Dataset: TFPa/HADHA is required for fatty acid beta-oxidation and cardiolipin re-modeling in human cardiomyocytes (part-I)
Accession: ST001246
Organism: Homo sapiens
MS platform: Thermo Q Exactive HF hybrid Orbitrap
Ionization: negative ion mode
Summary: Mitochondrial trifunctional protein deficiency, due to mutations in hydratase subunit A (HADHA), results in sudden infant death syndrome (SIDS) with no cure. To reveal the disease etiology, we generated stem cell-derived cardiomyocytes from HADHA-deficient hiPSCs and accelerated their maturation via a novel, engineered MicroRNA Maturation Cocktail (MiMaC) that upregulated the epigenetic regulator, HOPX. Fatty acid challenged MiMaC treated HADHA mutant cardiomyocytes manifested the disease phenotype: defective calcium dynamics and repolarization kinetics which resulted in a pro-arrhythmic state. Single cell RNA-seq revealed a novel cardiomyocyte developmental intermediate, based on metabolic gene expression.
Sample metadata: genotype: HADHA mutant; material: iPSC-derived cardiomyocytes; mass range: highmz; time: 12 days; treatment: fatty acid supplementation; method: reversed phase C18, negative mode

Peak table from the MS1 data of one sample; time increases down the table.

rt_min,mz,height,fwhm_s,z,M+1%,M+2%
5.16,1599.1411,3.5e5,5,-,-,-
5.16,1660.1909,2.4e5,3,1,97,61
5.16,1652.1878,2.0e5,4,1,94,48
5.18,1636.1877,2.9e5,3,1,88,-
5.18,1610.1730,2.7e5,3,1,93,-
5.18,1596.1682,2.1e5,2,1,77,-
5.19,1594.1820,2.1e5,2,1,102,-
5.21,1490.0988,1.0e6,3,1,100,49
5.21,1464.0808,4.8e5,1,-,-,-
5.21,1466.0844,2.8e5,2,1,41,-
5.22,1488.0414,7.1e5,4,1,93,-
5.22,1512.0627,6.9e5,5,1,91,-
5.22,1468.0143,4.0e5,4,1,89,48
5.22,1496.0597,2.7e5,4,1,84,-
5.22,1639.1123,2.2e5,3,1,94,57
5.22,1468.1169,3.0e5,4,1,93,48
5.24,1985.3303,4.4e5,4,1,120,77
5.25,1261.8152,7.6e6,4,1,75,31
5.25,1516.1109,1.4e6,4,1,100,53
5.25,1465.0466,4.5e5,3,1,48,-
5.25,1397.0035,3.1e5,4,1,75,45
5.25,1446.0334,4.5e7,3,1,92,44
5.25,1445.8189,2.8e5,3,1,93,41
5.26,1453.1115,9.1e6,3,1,95,47
5.26,1235.7995,2.0e6,4,1,73,29
5.26,1520.2196,4.1e5,3,1,104,48
5.26,1446.2464,2.7e5,3,1,100,-
5.27,1532.1051,3.2e6,3,1,94,48
5.27,1506.0892,1.3e6,4,1,93,-
5.27,1514.0663,5.2e5,6,1,78,-
5.27,1599.2103,3.6e5,3,1,112,59
5.27,1543.1313,2.2e5,2,1,46,36
5.27,1573.1898,2.2e5,4,1,98,46
5.27,1564.0940,4.4e5,4,1,108,62
5.27,1482.1365,2.3e5,1,1,58,37
5.29,1472.0488,1.4e7,4,1,92,45
5.29,1479.1273,2.1e6,3,1,100,51
5.29,1490.0572,4.1e5,4,1,97,-
5.29,1571.1761,2.0e5,3,1,67,-
5.30,1456.0746,2.4e6,2,1,98,44
